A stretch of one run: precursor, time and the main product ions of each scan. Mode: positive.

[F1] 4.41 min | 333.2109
productMz: [109.1039,149.0678,179.1369,197.2040,203.1740,217.1584,219.1075,227.1373,228.1261,230.2015,249.0419,259.1336,262.0892,277.2316,280.0601,287.2041,289.2156,303.1935,313.8464,315.1930,316.1764,317.2448]
y: [328,324,286,310,404,614,328,286,291,521,310,357,324,389,394,676,338,999,291,718,277,525]

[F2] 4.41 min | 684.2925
productMz: [159.0944,177.1095,184.0835,184.1259,193.0419,235.1284,265.1635,301.1737,353.2325,385.0935,385.1537,386.0892,429.1186,453.1501,473.2888,508.2709,579.8864,667.2574,668.2773,669.2667,681.8066,684.2843]
y: [136,136,156,194,254,184,203,138,220,999,206,235,538,133,166,139,130,590,221,214,149,304]

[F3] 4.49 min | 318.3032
productMz: [123.1171,139.1139,141.0664,149.0941,171.1135,180.0918,197.1345,211.1457,225.1569,239.1794,243.2176,244.2109,253.2018,254.1972,255.2137,269.0953,271.2032,272.2120,299.2015,300.2062,301.2172,318.3030]
y: [234,98,103,92,111,80,163,85,95,80,98,88,156,127,231,105,245,187,292,133,164,999]

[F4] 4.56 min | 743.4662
productMz: [133.0861,176.0770,177.1082,194.0511,237.2405,254.1212,281.1094,345.2728,353.1576,355.2000,356.2047,367.2533,371.1552,389.2337,399.1934,400.1950,401.1924,440.2252,692.1730,739.4465,741.4578,743.4559]
y: [554,186,297,342,219,305,231,392,185,526,299,281,190,414,688,209,248,217,185,224,202,999]

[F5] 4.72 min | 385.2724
productMz: [80.9444,87.0442,133.0872,161.0987,177.1269,195.1225,199.8686,207.1031,208.1062,226.2160,227.2178,257.1909,260.0928,263.1607,273.1150,307.1199,313.1628,314.1688,321.1986,339.2932,369.2261,385.2690]
y: [100,83,73,79,281,109,60,377,81,999,106,64,70,103,58,64,485,132,61,96,65,63]

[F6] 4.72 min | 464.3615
productMz: [99.0860,117.0537,131.0697,134.9615,146.0808,177.1211,180.1054,251.1678,254.2083,261.1508,271.2621,288.2458,294.3134,329.1793,374.3207,375.1848,379.1347,447.4742,448.3645,449.3861,458.8190,464.3585]
y: [233,542,233,217,318,261,463,302,202,350,211,199,287,230,221,224,211,230,271,271,429,999]

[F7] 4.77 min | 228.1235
productMz: [135.9357,163.9457,168.0089,206.0963,228.1214]
y: [63,121,122,22,999]

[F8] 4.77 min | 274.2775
productMz: [105.0575,181.1242,211.9736,212.2367,213.2405,236.0763,255.2092,256.1642,256.2341,256.2592,268.1094,274.2745]
y: [51,27,20,360,49,28,28,25,21,21,20,999]

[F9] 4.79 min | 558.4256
productMz: [99.0829,117.0951,155.1004,175.1356,176.1212,177.1120,189.0441,233.1657,234.1478,239.0832,246.1427,351.1950,367.2706,435.1652,439.2489,487.8768,523.2557,533.0566,541.3869,542.4154,543.4018,558.4258]
y: [333,518,405,377,401,999,437,373,309,429,337,297,329,317,325,373,445,337,305,405,313,493]

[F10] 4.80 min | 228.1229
productMz: [119.9717,181.9938,183.9356,186.9512,195.1062,204.9583,211.1167,211.2661,228.1234]
y: [144,190,97,83,188,144,206,76,999]

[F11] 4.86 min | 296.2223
productMz: [106.0607,139.1517,184.1197,199.0944,221.2292,230.8344,246.0238,253.1996,257.2488,279.2256,280.2588,294.2496,296.2192]
y: [74,358,365,163,268,159,291,420,400,225,237,241,999]

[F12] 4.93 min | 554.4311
productMz: [117.0926,130.0893,131.0740,131.1002,133.0859,143.0325,193.0525,222.1514,246.2431,277.2105,342.2980,375.1153,375.3278,406.1744,407.9056,470.1894,508.0068,514.1924,525.2838,539.4111,552.4060,554.4269]
y: [41,52,39,45,53,46,137,44,39,51,45,51,40,41,53,53,47,53,40,45,135,999]

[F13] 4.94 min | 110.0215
productMz: [78.5278,83.4987,89.0116,89.5069,90.5063,98.5144,99.0134,110.0210]
y: [94,186,109,382,302,598,233,999]

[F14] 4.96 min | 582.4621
productMz: [89.0446,89.0614,115.0967,117.0933,133.0861,177.1089,184.0397,206.0566,212.2528,221.1443,228.1219,243.1475,253.2433,257.2700,282.1693,336.1127,344.3260,385.1050,388.3417,432.3629,433.3755,582.4585]
y: [37,70,36,41,66,38,35,68,35,68,47,39,35,35,40,34,52,35,186,110,57,999]

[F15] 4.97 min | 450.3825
productMz: [212.2378,213.2411,256.2599,450.3780]
y: [304,36,28,999]

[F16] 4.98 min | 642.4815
productMz: [89.0610,102.0658,133.0857,147.0999,149.0188,168.1104,177.1122,178.1189,193.0542,208.1418,221.1418,234.1514,238.0842,329.1538,402.1707,411.8346,419.3345,431.1486,460.3180,481.3168,640.4670,642.4821]
y: [69,55,79,67,67,65,56,53,62,60,96,60,54,50,61,56,51,53,62,53,62,999]

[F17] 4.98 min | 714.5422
productMz: [117.0861,133.0858,154.0622,177.1093,193.0512,206.0561,228.1196,240.2704,281.1027,353.4385,388.3390,389.3447,432.3660,476.3950,477.3997,520.4213,564.4592,565.4433,648.8606,698.9169,712.4444,714.5352]
y: [35,49,27,43,49,43,157,40,41,26,54,41,83,171,58,66,34,30,36,40,32,999]

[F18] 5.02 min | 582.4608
productMz: [133.0825,149.0263,177.1052,212.2371,221.1542,228.1255,230.2564,254.2170,256.2601,325.1506,329.1620,369.1295,390.1406,422.7863,424.1764,475.9890,503.8679,522.2135,559.8549,578.7715,580.3233,582.4526]
y: [61,51,39,211,42,35,51,34,37,39,29,40,44,29,40,37,35,31,35,34,47,999]

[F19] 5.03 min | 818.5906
productMz: [133.0859,159.0844,193.0503,221.1440,235.1111,271.1567,281.1035,289.1150,329.2137,360.2403,422.2405,435.3246,550.4307,574.1003,589.0721,609.2419,704.9160,716.2562,753.4953,784.8087,816.5656,818.5859]
y: [477,186,309,175,206,249,168,179,170,168,233,224,237,197,166,215,197,217,181,170,350,999]

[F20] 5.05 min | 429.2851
productMz: [103.0415,133.0854,158.9736,186.9315,228.1217,255.2536,260.0570,323.1153,331.1774,341.1375,342.1311,343.0665,346.1385,348.2771,364.1492,385.8779,387.2414,405.1592,409.3562,410.3185,427.2144,429.2796]
y: [94,124,87,59,187,52,53,56,53,138,61,54,81,65,120,68,74,80,65,74,69,999]

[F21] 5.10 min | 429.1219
productMz: [128.9645,149.0924,169.1025,175.1504,193.0523,194.0521,203.1033,219.1197,237.0715,254.2459,279.0906,281.1084,307.0418,312.2410,313.0698,313.2074,341.0679,365.2735,385.0859,386.0954,411.3717,429.1190]
y: [120,98,87,145,150,128,125,107,89,487,125,146,87,93,170,98,211,130,399,201,160,999]

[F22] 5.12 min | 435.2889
productMz: [113.0955,114.0981,121.0418,122.0659,151.0749,153.0020,195.9602,215.1885,228.1194,229.1225,231.2531,241.0453,289.2795,299.0603,309.0922,347.1825,375.1618,417.2751,418.2818,419.2919,433.1780,435.2838]
y: [91,106,170,100,73,74,81,77,317,96,99,139,124,70,109,89,107,247,115,69,92,999]

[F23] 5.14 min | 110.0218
productMz: [99.0090,110.0209]
y: [242,999]

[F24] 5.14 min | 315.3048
productMz: [137.0899,187.1441,198.1603,226.2193,233.1190,235.1840,243.2094,252.1588,253.2039,254.2452,255.2550,257.1522,259.3231,263.2290,269.1837,271.2054,279.2406,281.1414,297.9141,299.2044,313.1462,315.3016]
y: [178,130,225,167,143,126,158,130,202,763,327,150,108,132,186,254,156,208,145,182,240,999]

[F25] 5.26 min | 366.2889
productMz: [85.0281,91.0376,95.0913,97.0316,127.0422,142.9386,145.0510,147.0526,156.9818,163.0612,177.0367,180.0691,180.0909,183.1159,210.9905,261.1674,268.1731,285.1921,325.1432,329.2172,349.2420,364.1604]
y: [237,82,70,88,156,98,999,55,96,612,111,65,380,86,90,87,98,64,53,90,55,61]

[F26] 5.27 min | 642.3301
productMz: [133.0863,177.1098,187.0445,228.1224,230.2508,302.0772,437.1920,438.1950,439.2025,523.2306,640.4692]
y: [114,67,47,70,59,87,999,281,53,43,78]

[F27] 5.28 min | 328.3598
productMz: [145.0971,155.1055,212.1409,227.1985,257.2234,270.2460,281.1864,285.2463,295.1801,295.2286,303.1801,309.2522,310.1346,310.2503,326.1798,326.3469,328.3578]
y: [16,19,15,11,10,10,10,7,13,15,18,145,10,33,6,27,999]

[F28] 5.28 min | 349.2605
productMz: [85.0336,86.0337,97.0260,99.0873,127.0466,128.0337,145.0502,163.0559,179.1102,217.1052,239.1784,260.1181,269.1956,271.0841,271.2022,287.1991,295.1675,302.0874,330.1356,331.1858,331.3205,333.2049]
y: [117,114,116,112,98,86,999,169,165,119,99,107,91,114,160,141,103,99,119,189,109,281]

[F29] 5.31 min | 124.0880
productMz: [91.0283,109.9045,124.0900]
y: [430,53,999]

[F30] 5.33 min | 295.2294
productMz: [150.0589,165.1292,183.1402,188.9028,189.1146,207.1029,221.1970,255.2292,258.0578,258.8091,258.9693,277.2177,278.2195,295.2306]
y: [375,210,272,49,308,317,361,214,263,67,174,999,651,700]

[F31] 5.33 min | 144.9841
productMz: [122.9694,131.9668,144.9851]
y: [88,528,999]

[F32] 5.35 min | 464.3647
productMz: [105.0727,113.0446,133.0844,151.0884,179.0504,191.1748,193.0447,198.0589,226.2215,252.2292,270.2425,283.1861,314.2723,315.2731,341.1039,343.1910,347.2169,358.2965,359.2962,375.1872,446.3509,448.3439]
y: [216,227,163,172,186,193,156,184,285,181,866,181,687,402,172,161,209,999,156,158,730,168]

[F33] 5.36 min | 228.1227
productMz: [124.9594,137.8468,163.9606,182.9622,228.1243]
y: [70,18,51,60,999]

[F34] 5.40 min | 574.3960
productMz: [115.0751,133.0925,144.0757,147.1019,205.1437,217.1072,227.1285,238.1488,263.1958,268.1520,269.1143,307.2120,315.2122,317.1992,319.2227,338.1897,359.3018,369.1706,402.3102,452.7795,477.3047,574.3928]
y: [41,36,34,59,33,61,41,33,46,40,54,34,38,36,33,42,33,34,35,36,43,999]

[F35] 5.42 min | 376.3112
productMz: [125.0547,129.0719,159.0870,194.1418,226.2184,227.2216,229.1537,256.9866,295.2208,323.1471,332.2195,347.0282,351.1881,359.2213,361.2343,374.1543]
y: [101,88,101,62,999,70,97,125,72,60,84,92,44,79,47,68]

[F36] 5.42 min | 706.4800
productMz: [87.0409,89.0614,124.0784,133.0872,166.1167,177.1114,193.0480,199.1660,217.1173,295.9347,324.1121,349.1508,355.2650,373.2013,393.2735,424.2930,441.2761,462.8403,473.1526,495.0599,651.2880,687.2181]
y: [254,218,315,999,252,467,344,246,393,231,244,307,246,254,202,239,241,273,210,199,244,246]

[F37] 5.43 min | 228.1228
productMz: [114.9725,145.9266,151.0338,163.9458,182.0977,228.1210]
y: [66,56,61,91,121,999]

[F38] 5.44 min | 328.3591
productMz: [91.0507,99.0858,100.0760,100.9906,122.1034,127.1049,128.0718,129.0729,145.1185,181.1011,226.2173,231.2401,268.2530,268.8863,269.2659,283.1754,295.2284,296.2136,307.2090,314.1832,326.3417,328.3570]
y: [35,29,33,36,42,37,63,34,23,20,57,23,26,22,26,23,49,31,20,20,316,999]

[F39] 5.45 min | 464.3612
productMz: [99.0798,101.0863,113.9618,142.9908,177.1069,215.1678,226.2174,226.2580,227.2016,282.1950,283.1949,294.1942,298.2253,339.2506,344.1838,358.2880,372.2234,385.1085,420.2213,424.1088,425.2820,446.3509]
y: [63,56,78,110,60,71,999,62,98,98,67,72,54,64,89,55,102,68,68,68,54,92]

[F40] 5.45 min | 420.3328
productMz: [123.9537,133.0275,151.0950,161.0113,211.9339,218.1738,226.2177,227.2199,235.9483,261.1029,313.1719,321.1581,334.2575,341.0775,357.2099,367.1458,369.2638,397.1354,402.2573,414.1578,418.3542,420.3387]
y: [309,490,476,395,247,466,999,500,400,257,342,357,266,290,404,338,547,271,304,276,638,752]

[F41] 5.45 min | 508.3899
productMz: [87.0471,103.0783,147.1003,157.1262,161.1167,179.1319,188.1026,192.0586,203.1795,224.1314,226.2137,227.2216,266.1161,315.7719,319.2185,325.1311,383.2722,455.3367,464.3623,472.2811,485.8014,506.2855]
y: [698,340,723,422,283,308,369,269,311,304,806,999,301,444,301,304,405,344,372,269,390,526]

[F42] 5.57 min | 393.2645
productMz: [146.1062,149.1207,165.0939,171.0857,181.1546,210.9225,223.1482,259.1753,267.2287,286.1457,291.1962,297.2359,313.2034,315.1308,319.2791,335.1601,345.2457,354.1818,356.1919,375.2885,379.2973,393.2599]
y: [85,73,124,42,70,12,24,20,84,45,55,59,39,39,75,59,57,75,46,114,79,999]

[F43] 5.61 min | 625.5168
productMz: [324.2509,325.2503,622.0277,623.0333]
y: [999,167,123,142]

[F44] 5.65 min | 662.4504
productMz: [89.0597,133.0900,133.1101,193.0507,206.0571,273.2195,302.0978,349.2129,354.1803,356.1589,396.2882,399.1817,415.2292,430.2262,581.4147,594.8411,614.3326,646.3284,660.1593,660.4909,660.6320,662.4420]
y: [33,31,33,41,36,28,37,44,31,38,35,66,30,46,30,28,33,34,36,44,41,999]

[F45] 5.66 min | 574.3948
productMz: [133.0906,150.0957,175.0891,280.2536,293.2125,300.1967,330.2394,333.6983,345.1822,367.2379,369.1661,369.3060,377.1828,386.2194,386.2530,429.2332,441.2614,539.2485,566.2974,567.2764,572.4388,574.3890]
y: [65,78,85,57,75,65,66,85,67,64,67,73,66,65,67,80,60,65,76,60,59,999]

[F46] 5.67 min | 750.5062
productMz: [133.0866,177.1152,221.1421,237.0694,258.2035,306.1327,311.2045,335.1682,379.2998,382.2579,395.2735,395.9934,437.1800,442.2062,460.2594,507.2762,661.3230,747.3365,748.3505,748.3906,748.5444,750.5026]
y: [276,251,235,243,180,190,182,321,360,678,999,180,196,174,190,192,180,186,196,255,386,833]

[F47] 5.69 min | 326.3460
productMz: [143.0819,197.9026,207.1784,226.1467,238.8274,267.2955,271.2097,285.2777,315.1964,319.0956,319.1367,324.2486,326.3426]
y: [54,18,43,39,29,33,30,43,31,48,34,109,999]

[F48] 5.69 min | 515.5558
productMz: [124.0802,126.0941,179.0865,258.1830,258.2799,258.3205,259.2828,284.1281,315.2086,359.6773,378.2049,462.0732,482.2650,493.3337,515.5510]
y: [58,63,48,42,999,56,157,41,67,43,45,43,59,49,423]

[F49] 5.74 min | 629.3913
productMz: [87.0445,117.0938,209.1301,210.1408,233.1458,239.1496,295.1831,315.2097,317.1608,354.2390,358.2978,395.2774,402.1352,406.1378,434.2071,507.2869,539.4367,547.3800,560.4044,583.4304,583.4781,627.3755]
y: [294,320,207,239,233,317,372,314,213,320,233,407,242,275,284,223,298,999,262,230,246,488]

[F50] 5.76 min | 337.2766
productMz: [101.0604,124.1178,133.0801,175.1453,187.1378,189.0674,201.1592,223.1742,228.1156,265.8816,289.2086,299.0989,318.1559,319.2776,320.2964,321.2306,337.2744]
y: [569,495,285,280,280,345,260,375,280,355,584,165,265,295,470,405,999]

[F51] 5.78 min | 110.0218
productMz: [89.5092,98.5118]
y: [308,999]

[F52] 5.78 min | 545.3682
productMz: [89.0619,103.0437,132.0763,144.1044,208.1338,228.1190,230.1718,243.1660,251.0333,262.1721,282.2478,295.6857,339.1924,341.2598,360.7147,385.2912,397.2613,417.2292,487.2330,529.2545,542.3459,545.3654]
y: [72,71,73,79,61,212,76,68,65,63,78,66,149,64,60,77,80,64,125,74,128,999]

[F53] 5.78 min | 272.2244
productMz: [90.0570,91.0558,131.0801,145.1039,149.0985,172.9879,183.1762,193.1953,255.2288,272.2258]
y: [999,156,81,176,216,125,209,172,51,755]

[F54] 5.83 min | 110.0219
productMz: [77.9985,87.0083,89.0083,99.0152,107.9792,110.0205]
y: [340,289,291,316,58,999]

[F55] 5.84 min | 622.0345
productMz: [85.0703,206.9128,228.9020,243.9381,267.9398,297.1994,298.2059,315.1884,319.2296,331.9636,349.1466,353.9607,354.0009,499.3585,500.3508,540.0151,576.3912,619.3079,619.3756,620.3121,620.3961,622.0318]
y: [36,34,32,31,39,92,44,34,55,48,36,37,30,36,44,94,31,196,30,116,34,999]

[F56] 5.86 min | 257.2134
productMz: [183.1761,196.2159,219.2729,220.2183,239.1473,250.9692,254.8962,257.2105]
y: [140,46,15,54,65,47,41,999]

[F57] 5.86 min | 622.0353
productMz: [247.9434,269.9394,288.9382,290.9250,297.2043,311.1998,319.2250,329.9689,349.0602,390.0835,393.9663,455.9926,499.3614,500.3540,539.3454,540.0114,559.0300,618.8343,619.3108,619.4017,620.3094,622.0290]
y: [40,56,52,52,129,69,49,54,50,49,82,46,79,73,72,49,45,40,606,72,293,999]

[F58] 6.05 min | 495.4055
productMz: [240.2323,241.2324,254.2483,255.2496,415.2776,450.3762,478.3711,479.3721,480.3877,492.3893,493.3039,493.3878]
y: [999,172,624,160,51,140,873,248,70,99,42,122]

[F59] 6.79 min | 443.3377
productMz: [89.0623,105.0761,109.1035,124.1239,125.1135,133.0840,138.1186,163.1533,166.0905,188.1333,191.1801,200.2403,203.1310,208.1400,232.1294,237.1850,244.1896,249.1885,274.0582,424.3803,441.3713,443.3347]
y: [47,52,49,47,58,47,48,82,89,48,106,47,62,51,67,47,52,44,43,45,109,999]

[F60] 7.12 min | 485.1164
productMz: [87.0843,125.9526,157.1015,188.1011,194.7768,213.1688,217.1693,223.1813,228.1179,243.2115,244.0811,250.1673,284.1798,288.0745,368.2698,409.2340,447.1187,477.9713,482.3070,482.3631,482.8267,483.3536]
y: [999,507,542,999,550,592,428,550,457,471,471,385,478,514,685,471,393,471,985,393,485,514]

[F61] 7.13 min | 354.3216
productMz: [99.0642,100.0679,111.0667,113.0792,115.0571,131.0904,145.1041,147.0832,159.1054,165.1675,181.0668,245.2346,253.2660,296.2750,313.2896,321.3180,331.3033,332.2935,337.3029,338.2834,338.3460,352.3654]
y: [299,215,213,159,198,200,138,190,120,129,121,142,177,105,190,288,999,123,149,228,211,140]

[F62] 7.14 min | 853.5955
productMz: [89.0591,103.0778,133.0753,215.1950,282.1082,319.9415,376.1882,412.8619,452.2502,490.1607,559.9768,640.2477,645.2534,649.2746,675.9755,793.5589,808.0161,849.6229,851.4413,851.5316,851.5935,853.5868]
y: [34,34,25,23,24,33,30,27,35,24,23,25,33,36,27,71,29,25,31,34,25,999]

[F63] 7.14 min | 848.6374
productMz: [89.0624,133.0836,175.0975,177.1087,193.0561,225.1874,227.1969,229.1931,263.1040,315.1949,393.2191,437.9449,565.3492,722.5146,793.5536,793.5953,794.5422,808.0105,810.0115,845.6458,845.8837,848.6354]
y: [142,192,148,238,168,204,158,196,138,182,138,146,146,216,286,156,128,699,228,148,134,999]

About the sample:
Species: Homo sapiens
Instrument: maXis
Preparation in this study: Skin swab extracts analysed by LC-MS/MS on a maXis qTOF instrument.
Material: skin swab extract
Dataset: skin swabs
Repository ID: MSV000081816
